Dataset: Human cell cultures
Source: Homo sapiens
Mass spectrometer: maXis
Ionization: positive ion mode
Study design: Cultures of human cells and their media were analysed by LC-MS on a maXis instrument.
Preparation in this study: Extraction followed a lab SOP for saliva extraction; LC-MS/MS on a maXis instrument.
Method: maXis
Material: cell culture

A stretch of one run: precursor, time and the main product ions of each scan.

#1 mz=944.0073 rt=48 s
[244.034,102]
[246.821,25]
[321.176,94]
[415.219,80]
[599.007,66]
[607.057,55]
[711.978,94]
[751.576,69]
[802.547,55]
[810.555,74]
[896.769,62]
[943.995,999]

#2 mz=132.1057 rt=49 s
[85.958,188]
[86.097,528]
[87.098,133]
[132.103,999]

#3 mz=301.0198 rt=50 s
[84.959,114]
[145.098,172]
[187.088,145]
[191.063,212]
[191.118,214]
[202.108,161]
[219.040,203]
[221.059,999]
[222.057,207]
[223.052,176]
[265.143,114]
[265.251,163]
[301.023,297]

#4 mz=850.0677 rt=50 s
[228.906,112]
[245.941,67]
[268.842,93]
[353.968,65]
[462.014,68]
[464.783,50]
[517.731,110]
[543.959,50]
[563.987,54]
[591.125,68]
[636.968,76]
[655.977,65]
[675.980,61]
[677.009,82]
[681.057,48]
[693.987,54]
[695.973,58]
[723.834,62]
[798.027,61]
[806.789,53]
[807.997,999]
[809.008,280]

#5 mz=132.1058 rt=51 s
[86.097,421]
[109.530,284]
[132.104,999]

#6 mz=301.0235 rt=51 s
[157.029,118]
[186.089,368]
[202.110,188]
[209.082,163]
[221.060,999]
[222.054,41]
[223.063,225]
[281.816,203]
[282.143,110]
[285.069,134]
[299.238,165]

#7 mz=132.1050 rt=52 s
[86.099,646]
[113.063,88]
[113.967,94]
[132.102,999]

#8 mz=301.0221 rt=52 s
[163.156,146]
[181.085,142]
[185.084,366]
[186.089,819]
[189.181,38]
[202.134,191]
[204.036,104]
[219.046,209]
[220.985,113]
[221.060,999]
[222.070,198]
[223.053,93]
[275.864,127]
[280.898,120]
[285.287,169]
[296.882,131]

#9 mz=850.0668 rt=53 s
[167.933,64]
[246.921,73]
[247.902,82]
[315.972,61]
[320.917,75]
[328.968,60]
[330.912,71]
[348.989,79]
[451.950,93]
[482.989,85]
[543.966,61]
[612.813,77]
[630.219,70]
[655.961,62]
[661.832,65]
[675.989,219]
[677.016,72]
[695.967,67]
[808.008,999]
[809.006,354]
[826.907,72]
[850.060,574]

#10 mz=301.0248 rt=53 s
[81.045,26]
[161.098,78]
[185.088,122]
[186.088,137]
[204.029,97]
[221.062,999]
[222.038,76]
[223.062,123]
[238.995,82]
[267.133,125]
[271.087,145]

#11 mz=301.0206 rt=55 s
[109.007,58]
[185.092,80]
[186.089,499]
[186.969,39]
[187.089,186]
[204.032,207]
[219.037,27]
[220.988,44]
[221.061,999]
[221.102,194]
[221.757,52]
[223.052,289]
[232.051,99]
[234.072,134]
[240.871,136]
[283.254,93]
[283.306,92]
[285.175,145]
[301.021,353]

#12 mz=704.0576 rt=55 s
[85.084,302]
[92.042,50]
[460.960,100]
[519.077,42]
[534.975,210]
[546.040,205]
[603.620,180]
[621.995,94]
[644.020,999]
[645.006,191]

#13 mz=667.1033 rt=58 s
[244.892,56]
[282.001,30]
[288.939,147]
[293.034,128]
[311.950,147]
[379.160,74]
[388.980,33]
[451.898,89]
[484.909,72]
[513.177,116]
[540.003,123]
[564.779,32]
[566.351,70]
[622.036,999]
[623.034,324]
[634.918,135]
[650.594,32]

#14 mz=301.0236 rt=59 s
[95.084,108]
[184.072,81]
[185.073,119]
[186.096,133]
[205.014,93]
[219.913,90]
[221.058,999]
[221.129,65]
[221.199,27]
[223.059,262]
[230.133,87]
[265.255,48]
[274.894,84]
[283.265,60]
[285.046,65]
[299.152,103]

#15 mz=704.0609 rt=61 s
[80.947,188]
[84.087,152]
[86.093,200]
[300.930,90]
[319.018,36]
[373.003,130]
[425.228,82]
[441.720,38]
[447.249,84]
[508.254,86]
[520.977,118]
[526.904,140]
[539.904,86]
[544.961,66]
[565.007,112]
[597.076,74]
[602.017,64]
[616.761,40]
[644.007,999]
[645.022,94]
[645.995,24]
[702.325,110]

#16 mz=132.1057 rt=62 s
[86.098,602]
[113.968,152]
[115.039,67]
[132.103,999]

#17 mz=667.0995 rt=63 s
[232.855,39]
[289.947,118]
[331.970,133]
[351.951,157]
[393.960,128]
[396.948,144]
[431.113,100]
[473.122,65]
[478.998,150]
[537.970,94]
[573.929,187]
[622.044,999]
[623.044,87]

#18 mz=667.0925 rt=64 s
[274.933,46]
[291.943,126]
[391.920,119]
[415.990,90]
[449.005,150]
[477.995,212]
[539.983,84]
[540.014,90]
[580.999,31]
[622.023,999]
[623.054,114]
[647.088,84]

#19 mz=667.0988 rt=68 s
[272.938,124]
[289.947,160]
[338.957,179]
[381.159,187]
[460.871,116]
[476.020,193]
[494.007,140]
[540.003,325]
[546.902,270]
[547.550,50]
[558.018,168]
[559.023,405]
[564.973,154]
[622.027,999]
[623.034,297]
[645.001,50]
[657.005,146]

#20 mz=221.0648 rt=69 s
[134.147,155]
[165.095,989]
[169.078,892]
[185.084,999]
[186.073,582]
[187.095,621]
[202.998,989]
[203.061,572]

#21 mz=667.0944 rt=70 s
[181.024,30]
[228.912,103]
[274.930,133]
[287.952,106]
[291.943,106]
[339.830,91]
[371.969,76]
[391.075,81]
[391.984,143]
[432.823,52]
[453.914,101]
[455.315,135]
[455.979,72]
[465.366,76]
[477.996,103]
[478.988,69]
[481.784,81]
[622.031,999]
[623.032,62]
[623.072,86]
[626.121,88]
[627.019,224]

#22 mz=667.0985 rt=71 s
[228.913,82]
[231.089,96]
[289.944,76]
[377.152,69]
[393.973,116]
[395.357,43]
[419.974,35]
[443.909,62]
[453.246,92]
[471.439,56]
[491.828,102]
[530.905,125]
[536.762,92]
[563.113,86]
[569.876,26]
[622.031,999]
[623.017,76]
[623.078,98]
[628.973,96]

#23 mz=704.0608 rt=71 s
[84.084,463]
[114.106,43]
[186.972,133]
[371.982,244]
[394.033,133]
[493.907,130]
[579.971,128]
[605.097,121]
[619.941,200]
[643.826,152]
[644.006,999]
[644.056,157]
[645.011,157]
[664.070,140]

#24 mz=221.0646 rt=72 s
[108.061,245]
[160.090,281]
[169.058,469]
[184.990,86]
[185.083,387]
[185.132,273]
[186.090,999]
[210.944,122]
[216.972,224]

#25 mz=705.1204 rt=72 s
[84.082,354]
[96.904,25]
[209.025,24]
[492.807,93]
[538.017,114]
[567.037,24]
[606.835,105]
[616.083,56]
[643.959,66]
[644.017,999]
[645.041,106]
[645.861,68]
[664.075,85]

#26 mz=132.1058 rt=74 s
[86.097,609]
[113.970,223]
[132.103,999]

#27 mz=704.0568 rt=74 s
[84.079,502]
[420.054,120]
[431.429,42]
[447.882,42]
[510.989,199]
[519.950,138]
[622.013,113]
[644.013,999]
[645.012,577]
[685.957,77]

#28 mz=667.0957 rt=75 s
[250.912,88]
[254.921,161]
[340.916,91]
[348.048,120]
[349.958,109]
[389.135,136]
[393.957,186]
[401.077,68]
[454.900,113]
[456.024,186]
[497.056,154]
[509.929,102]
[520.945,138]
[541.318,57]
[559.001,120]
[571.731,86]
[622.029,999]
[623.005,127]
[623.054,163]
[656.672,88]

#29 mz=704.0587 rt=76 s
[80.947,110]
[84.085,329]
[237.062,160]
[412.927,81]
[507.025,116]
[516.755,63]
[536.892,162]
[545.092,24]
[590.297,39]
[615.191,126]
[622.021,205]
[622.956,85]
[644.008,999]
[644.067,244]
[645.012,165]
[649.611,55]
[650.496,37]
[651.969,51]
[659.955,100]

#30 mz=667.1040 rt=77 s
[165.945,107]
[179.054,96]
[190.879,142]
[210.929,130]
[230.928,140]
[253.014,186]
[267.116,79]
[372.978,109]
[424.050,202]
[428.164,86]
[471.074,105]
[476.118,93]
[477.991,130]
[508.898,63]
[540.002,184]
[594.930,82]
[622.026,999]
[622.166,174]
[623.027,168]
[624.031,93]
[649.369,103]
[651.602,65]

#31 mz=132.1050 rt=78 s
[86.096,135]
[113.964,160]
[132.102,999]

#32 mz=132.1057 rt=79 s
[86.097,999]

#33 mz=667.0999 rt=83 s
[166.982,39]
[225.928,53]
[314.996,133]
[326.970,135]
[411.992,121]
[446.976,106]
[448.975,110]
[469.186,100]
[478.991,196]
[490.893,153]
[505.195,127]
[539.996,59]
[586.956,43]
[622.032,999]
[622.074,237]
[623.028,306]
[623.096,196]
[625.964,104]
[632.104,129]

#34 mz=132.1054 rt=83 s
[75.054,83]
[78.105,92]
[86.097,531]
[87.103,85]
[132.104,999]

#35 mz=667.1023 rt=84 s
[224.834,57]
[280.935,112]
[289.936,164]
[291.929,125]
[308.951,70]
[336.987,142]
[393.960,84]
[463.859,92]
[484.824,55]
[519.938,112]
[540.010,92]
[566.608,91]
[622.027,999]
[623.027,248]
[630.919,66]

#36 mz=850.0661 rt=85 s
[164.959,81]
[245.951,74]
[248.913,63]
[258.965,79]
[299.936,135]
[325.168,105]
[339.932,77]
[340.924,91]
[348.979,62]
[358.929,64]
[451.959,58]
[481.823,75]
[542.953,65]
[655.986,68]
[665.189,73]
[675.977,70]
[687.843,57]
[694.003,86]
[705.979,62]
[807.988,999]
[809.007,136]
[809.041,153]

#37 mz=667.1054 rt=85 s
[185.047,83]
[225.999,82]
[244.246,28]
[287.025,133]
[328.958,24]
[393.960,117]
[413.975,94]
[543.032,71]
[558.018,121]
[622.032,999]
[623.022,59]
[625.032,95]
[645.769,66]

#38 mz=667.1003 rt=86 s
[292.926,138]
[314.969,123]
[334.927,111]
[345.104,30]
[382.069,100]
[393.961,88]
[396.895,83]
[409.017,100]
[413.967,115]
[415.972,83]
[441.003,101]
[533.058,155]
[540.016,125]
[541.008,64]
[541.929,78]
[590.910,81]
[608.982,100]
[611.131,46]
[622.020,999]
[623.022,175]
[627.245,32]
[627.739,108]

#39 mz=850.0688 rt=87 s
[147.007,69]
[205.003,69]
[227.930,66]
[236.960,56]
[268.932,49]
[291.939,62]
[299.943,95]
[300.926,77]
[328.965,36]
[347.119,48]
[499.987,54]
[523.943,56]
[543.178,45]
[543.958,93]
[562.713,52]
[642.827,47]
[675.969,144]
[676.007,61]
[696.015,58]
[808.005,999]
[808.996,121]
[810.025,40]

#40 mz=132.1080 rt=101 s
[86.098,547]
[112.023,102]
[113.958,287]
[132.105,999]

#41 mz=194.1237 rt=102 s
[164.981,368]
[194.121,999]

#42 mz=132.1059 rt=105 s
[86.094,336]
[87.107,91]
[113.969,108]
[114.960,21]
[115.052,59]
[132.105,999]

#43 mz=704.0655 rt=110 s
[84.082,761]
[431.139,84]
[462.833,220]
[507.856,117]
[535.853,190]
[535.944,157]
[538.701,212]
[551.938,44]
[570.733,216]
[622.004,238]
[644.024,999]
[645.021,216]
[665.671,256]

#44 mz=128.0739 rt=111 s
[110.062,187]
[128.073,999]

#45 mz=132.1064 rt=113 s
[86.099,482]
[87.101,81]
[113.968,152]
[115.038,243]
[132.106,999]

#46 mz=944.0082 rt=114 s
[195.100,98]
[252.106,95]
[321.134,72]
[325.978,111]
[378.874,75]
[622.037,81]
[623.034,65]
[667.291,88]
[677.988,67]
[724.792,127]
[777.050,52]
[831.978,71]
[862.277,60]
[881.698,57]
[944.003,999]

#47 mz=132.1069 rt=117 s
[86.099,999]
[113.966,185]
[116.006,137]

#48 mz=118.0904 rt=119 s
[118.090,999]

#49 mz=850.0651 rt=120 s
[225.120,65]
[228.126,64]
[280.963,76]
[296.164,72]
[299.935,107]
[359.930,77]
[376.192,108]
[429.948,66]
[451.952,60]
[460.967,58]
[472.940,60]
[535.975,85]
[563.957,73]
[622.021,107]
[655.964,118]
[675.971,210]
[695.927,69]
[696.009,78]
[725.674,80]
[808.000,999]
[809.008,190]
[809.991,89]

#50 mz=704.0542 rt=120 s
[80.949,135]
[84.082,528]
[240.091,65]
[240.110,73]
[240.178,76]
[270.833,179]
[306.804,152]
[334.938,157]
[495.444,51]
[513.107,97]
[535.355,179]
[622.025,95]
[641.005,173]
[642.704,122]
[644.009,999]
[645.013,135]
[645.989,100]
[646.305,60]
[647.336,100]

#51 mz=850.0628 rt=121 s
[224.104,82]
[225.006,66]
[225.029,85]
[231.091,61]
[248.915,64]
[328.972,68]
[334.921,82]
[341.915,97]
[359.005,80]
[424.747,84]
[431.706,74]
[457.172,114]
[470.099,73]
[563.953,65]
[644.009,64]
[696.036,76]
[700.757,59]
[787.995,74]
[807.994,999]
[809.000,143]
[810.018,108]
[850.054,415]

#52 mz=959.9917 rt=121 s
[307.155,552]
[313.344,187]
[337.108,500]
[339.290,635]
[432.999,406]
[460.504,978]
[487.951,760]
[582.917,978]
[594.845,781]
[601.110,479]
[610.889,541]
[623.033,583]
[643.901,187]
[644.012,854]
[701.668,573]
[705.838,479]
[735.024,198]
[924.067,427]
[944.268,999]
[957.855,562]
[957.984,177]

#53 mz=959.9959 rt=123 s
[76.103,126]
[390.931,342]
[468.520,461]
[489.923,559]
[516.943,405]
[520.930,356]
[576.950,314]
[622.027,391]
[628.923,293]
[644.018,314]
[645.005,363]
[659.739,412]
[673.799,154]
[701.039,454]
[702.995,300]
[710.814,398]
[744.718,384]
[769.827,238]
[789.953,391]
[794.570,321]
[953.501,999]
[957.973,468]

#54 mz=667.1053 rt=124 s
[226.988,125]
[240.882,73]
[314.042,127]
[347.982,105]
[395.292,50]
[413.982,69]
[468.952,71]
[480.804,51]
[539.987,58]
[557.023,116]
[619.122,44]
[622.025,999]
[622.184,52]
[623.044,90]
[624.131,26]
[635.054,48]
[638.234,65]

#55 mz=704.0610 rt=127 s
[84.083,355]
[270.907,199]
[351.960,169]
[390.092,299]
[397.948,43]
[412.954,193]
[446.073,246]
[446.747,216]
[450.952,186]
[601.027,189]
[622.055,282]
[644.001,999]
[645.003,352]
[686.904,116]
[702.393,179]

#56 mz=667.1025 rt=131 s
[216.916,87]
[283.017,62]
[290.944,75]
[291.949,85]
[332.922,125]
[333.021,69]
[337.015,74]
[363.903,107]
[399.049,130]
[412.754,83]
[464.738,77]
[477.184,100]
[477.972,124]
[500.983,60]
[502.465,104]
[509.330,72]
[522.600,72]
[540.102,77]
[559.033,110]
[591.996,86]
[622.033,999]
[623.039,290]

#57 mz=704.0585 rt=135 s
[84.082,265]
[173.948,220]
[283.027,283]
[289.934,182]
[292.966,101]
[331.947,300]
[374.196,220]
[424.023,241]
[489.096,227]
[492.005,49]
[565.843,248]
[597.126,161]
[622.019,199]
[644.021,999]
[645.027,143]
[678.185,251]
[682.243,63]
[682.451,133]

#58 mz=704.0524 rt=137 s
[84.081,168]
[204.926,146]
[319.892,157]
[331.978,155]
[371.900,140]
[394.943,102]
[511.256,72]
[517.123,68]
[520.020,76]
[601.063,40]
[604.749,106]
[622.006,117]
[641.111,110]
[644.015,999]
[645.042,62]
[669.278,106]

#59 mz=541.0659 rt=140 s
[108.045,66]
[156.013,389]
[269.142,48]
[271.032,999]
[272.039,194]
[272.245,30]
[272.872,21]
[273.031,53]
[273.105,47]
[273.164,66]
[273.699,52]
[309.163,44]
[451.956,80]
[496.070,64]
[525.946,39]
[527.446,58]

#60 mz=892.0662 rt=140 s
[156.011,124]
[222.141,55]
[245.899,48]
[271.029,501]
[272.038,112]
[273.028,95]
[289.941,42]
[293.018,89]
[311.944,49]
[332.959,55]
[342.754,39]
[389.158,41]
[415.973,58]
[455.972,91]
[459.971,48]
[477.992,41]
[495.832,44]
[541.005,41]
[622.029,999]
[623.034,207]
[719.338,42]
[790.852,39]

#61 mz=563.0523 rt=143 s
[199.955,30]
[235.873,21]
[287.082,22]
[288.928,29]
[291.232,27]
[293.013,999]
[294.021,175]
[294.168,28]
[295.016,103]
[296.019,31]
[330.981,24]
[344.991,27]
[346.984,28]
[357.025,48]
[407.169,39]
[475.215,23]
[490.988,25]

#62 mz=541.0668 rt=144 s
[156.013,235]
[157.018,34]
[271.032,999]
[272.041,110]
[273.029,78]

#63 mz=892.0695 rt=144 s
[156.010,109]
[157.012,38]
[270.889,32]
[271.033,515]
[272.042,69]
[273.029,142]
[294.015,29]
[311.959,28]
[314.992,35]
[371.971,34]
[373.969,39]
[391.996,30]
[415.976,33]
[433.968,28]
[458.997,34]
[539.998,62]
[558.061,29]
[622.034,999]
[623.046,172]
[624.039,41]
[714.819,37]
[886.980,31]
